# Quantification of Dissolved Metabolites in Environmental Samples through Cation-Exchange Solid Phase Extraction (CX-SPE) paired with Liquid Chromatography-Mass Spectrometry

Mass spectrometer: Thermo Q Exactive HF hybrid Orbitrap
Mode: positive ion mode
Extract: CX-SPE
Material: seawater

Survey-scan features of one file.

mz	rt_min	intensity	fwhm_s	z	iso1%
230.248	1.90	7.4e4	155	-	-
370.963	1.90	5.7e4	33	-	-
240.160	1.90	3.9e4	23	-	-
412.390	1.90	3.7e4	22	-	-
161.096	1.90	3.6e4	28	-	-
226.054	1.90	3.0e4	12	-	-
288.228	1.91	7.4e4	7	-	-
133.086	1.91	6.9e4	7	-	-
122.060	1.91	6.6e4	13	-	-
179.118	1.91	5.5e4	29	-	-
228.233	1.91	4.2e4	26	-	-
102.055	1.91	3.1e4	6	-	-
680.481	1.91	2.6e4	7	-	-
154.123	1.93	7.2e4	21	-	-
121.029	1.93	5.9e4	7	-	-
371.093	1.93	4.0e4	19	-	-
167.118	1.93	3.4e4	14	-	-
168.113	1.93	3.3e4	14	-	-
302.139	1.93	3.0e4	7	-	-
83.050	1.93	2.5e4	16	-	-
270.113	1.94	4.0e4	8	-	-
144.081	1.94	3.2e4	20	-	-
152.107	1.96	1.1e5	19	-	-
193.134	1.96	7.8e4	422	-	-
121.065	1.96	7.0e4	6	-	-
199.097	1.96	5.0e4	10	-	-
431.385	1.96	5.0e4	32	-	-
144.077	1.96	4.1e4	27	-	-
225.110	1.96	3.7e4	10	-	-
277.191	1.96	2.6e4	5	-	-
186.149	1.97	1.0e5	17	-	-
202.087	1.97	9.4e4	26	-	-
154.050	1.97	8.8e4	7	-	-
285.181	1.97	7.9e4	31	-	-
336.181	1.97	7.6e4	127	-	-
125.096	1.97	6.8e4	11	-	-
343.296	1.97	6.6e4	43	-	-
224.186	1.97	6.0e4	7	-	-
209.138	1.97	5.5e4	8	-	-
318.170	1.97	5.0e4	87	-	-
258.170	1.97	2.3e4	6	-	-
143.107	1.99	1.1e5	8	-	-
257.151	1.99	1.0e5	59	-	-
210.092	1.99	7.6e4	20	-	-
107.086	1.99	7.3e4	40	-	-
121.086	1.99	6.4e4	4	-	-
229.155	1.99	4.9e4	8	-	-
199.144	1.99	3.9e4	14	-	-
130.065	1.99	3.5e4	8	-	-
287.208	1.99	3.4e4	5	-	-
394.234	1.99	3.1e4	13	-	-
195.088	1.99	3.0e4	10	-	-
238.108	1.99	2.6e4	6	-	-
173.129	2.01	5.0e4	9	-	-
85.065	2.01	4.8e4	9	-	-
109.065	2.01	4.2e4	24	-	-
260.960	2.01	3.6e4	5	-	-
222.113	2.02	8.9e4	21	-	-
185.118	2.02	8.1e4	9	-	-
298.156	2.02	5.7e4	13	-	-
453.344	2.02	4.3e4	16	-	-
171.102	2.02	3.6e4	7	-	-
296.171	2.02	3.6e4	12	-	-
151.092	2.02	2.9e4	5	-	-
157.076	2.02	2.7e4	6	-	-
224.071	2.02	2.7e4	5	-	-
284.207	2.02	2.7e4	7	-	-
279.159	2.02	2.2e4	6	-	-
248.186	2.04	1.0e5	9	-	-
153.102	2.04	8.3e4	17	-	-
145.076	2.04	4.1e4	40	-	-
218.139	2.04	3.8e4	5	-	-
226.090	2.04	2.7e4	6	-	-
111.044	2.05	7.9e4	6	-	-
106.066	2.05	3.4e4	21	-	-
89.080	2.05	3.1e4	4	-	-
138.969	2.05	2.2e4	8	-	-
332.255	2.08	3.7e4	6	-	-
113.060	2.08	3.1e4	9	-	-
108.056	2.08	2.4e4	5	-	-
157.084	2.10	9.9e4	6	-	-
216.159	2.10	9.6e4	20	-	-
249.124	2.10	8.7e4	16	-	-
152.128	2.10	8.7e4	5	-	-
274.212	2.10	6.8e4	6	-	-
205.097	2.10	3.0e4	6	-	-
139.098	2.10	2.5e4	7	-	-
155.070	2.10	2.4e4	4	-	-
105.074	2.10	2.1e4	9	-	-
194.064	2.12	1.1e5	9	-	-
174.092	2.12	4.8e4	13	-	-
398.125	2.12	3.8e4	6	-	-
170.154	2.12	3.7e4	6	-	-
151.112	2.12	3.3e4	9	-	-
167.118	2.12	2.7e4	5	-	-
512.504	2.12	2.2e4	5	-	-
230.970	2.13	1.1e5	6	-	-
442.058	2.13	8.1e4	6	-	-
271.997	2.13	5.8e4	5	-	-
653.146	2.13	4.0e4	5	-	-
115.089	2.13	3.4e4	4	-	-
182.139	2.13	3.3e4	4	-	-
215.053	2.13	2.5e4	5	-	-
153.077	2.13	2.4e4	6	-	-
177.113	2.15	5.4e4	5	-	-
86.097	2.15	3.0e4	15	-	-
143.118	2.16	7.1e4	8	-	-
140.986	2.16	2.9e4	16	-	-
84.045	2.16	2.9e4	9	-	-
200.165	2.18	9.9e4	31	-	-
99.081	2.18	4.3e4	6	-	-
146.118	2.18	3.4e4	8	-	-
151.123	2.18	2.9e4	13	-	-
117.066	2.18	2.9e4	9	-	-
131.061	2.19	1.1e5	7	-	-
382.259	2.19	5.7e4	9	-	-
200.107	2.19	4.7e4	8	-	-
225.160	2.19	4.6e4	10	-	-
129.102	2.21	6.2e4	37	-	-
161.071	2.21	5.0e4	10	-	-
80.949	2.21	3.7e4	11	-	-
138.066	2.23	6.0e4	24	-	-
251.139	2.23	4.1e4	12	-	-
93.035	2.23	3.0e4	385	-	-
182.118	2.24	1.1e5	16	-	-
188.165	2.24	8.8e4	7	-	-
201.066	2.24	8.6e4	6	-	-
237.124	2.24	8.2e4	6	-	-
192.102	2.24	8.0e4	26	-	-
285.229	2.24	7.1e4	5	-	-
99.045	2.24	6.7e4	4	-	-
178.050	2.24	6.4e4	5	-	-
318.239	2.24	6.4e4	5	-	-
284.197	2.24	6.0e4	40	-	-
260.186	2.24	5.8e4	4	-	-
155.118	2.24	5.7e4	14	-	-
242.176	2.24	5.5e4	5	-	-
163.087	2.24	5.4e4	14	-	-
204.123	2.24	5.4e4	5	-	-
203.139	2.24	5.3e4	6	-	-
175.108	2.24	5.1e4	5	-	-
265.118	2.24	4.9e4	6	-	-
244.155	2.24	4.9e4	31	-	-
238.144	2.24	4.6e4	13	-	-
173.129	2.24	4.6e4	6	-	-
169.086	2.24	4.6e4	6	-	-
207.113	2.24	4.5e4	7	-	-
135.056	2.24	3.8e4	6	-	-
244.264	2.24	3.1e4	8	-	-
244.118	2.24	3.0e4	21	-	-
201.124	2.24	2.9e4	10	-	-
141.114	2.24	2.8e4	16	-	-
184.097	2.26	1.1e5	9	-	-
133.086	2.26	1.0e5	7	-	-
220.097	2.26	1.0e5	5	-	-
202.180	2.26	9.4e4	7	-	-
211.108	2.26	9.2e4	5	-	-
221.092	2.26	8.8e4	5	-	-
238.108	2.26	8.5e4	4	-	-
241.155	2.26	8.4e4	46	-	-
195.113	2.26	8.2e4	7	-	-
226.108	2.26	8.0e4	7	-	-
224.092	2.26	8.0e4	7	-	-
206.081	2.26	7.7e4	5	-	-
106.066	2.26	7.5e4	5	-	-
240.123	2.26	7.4e4	6	-	-
230.140	2.26	7.4e4	56	-	-
167.107	2.26	7.4e4	6	-	-
214.144	2.26	7.3e4	6	-	-
242.139	2.26	7.2e4	5	-	-
197.092	2.26	7.1e4	5	-	-
247.166	2.26	7.1e4	7	-	-
179.082	2.26	7.1e4	6	-	-
245.150	2.26	7.0e4	7	-	-
209.129	2.26	6.8e4	6	-	-
232.097	2.26	6.6e4	6	-	-
192.066	2.26	6.5e4	4	-	-
185.129	2.26	6.4e4	16	-	-
222.149	2.26	6.4e4	5	-	-
191.082	2.26	6.4e4	6	-	-
267.133	2.26	6.3e4	3	-	-
235.108	2.26	6.3e4	6	-	-
236.128	2.26	6.1e4	6	-	-
121.040	2.26	6.0e4	4	-	-
202.108	2.26	6.0e4	7	-	-
215.139	2.26	5.9e4	8	-	-
250.107	2.26	5.8e4	5	-	-
252.123	2.26	5.6e4	7	-	-
232.155	2.26	5.2e4	6	-	-
218.082	2.26	5.1e4	7	-	-
281.150	2.26	5.0e4	7	-	-
266.139	2.26	4.9e4	5	-	-
163.050	2.26	4.9e4	5	-	-
198.088	2.26	4.8e4	6	-	-
264.123	2.26	4.8e4	7	-	-
149.071	2.26	4.6e4	6	-	-
256.155	2.26	4.6e4	14	-	-
120.081	2.26	4.4e4	11	-	-
205.097	2.26	4.4e4	7	-	-
234.113	2.26	4.4e4	14	-	-
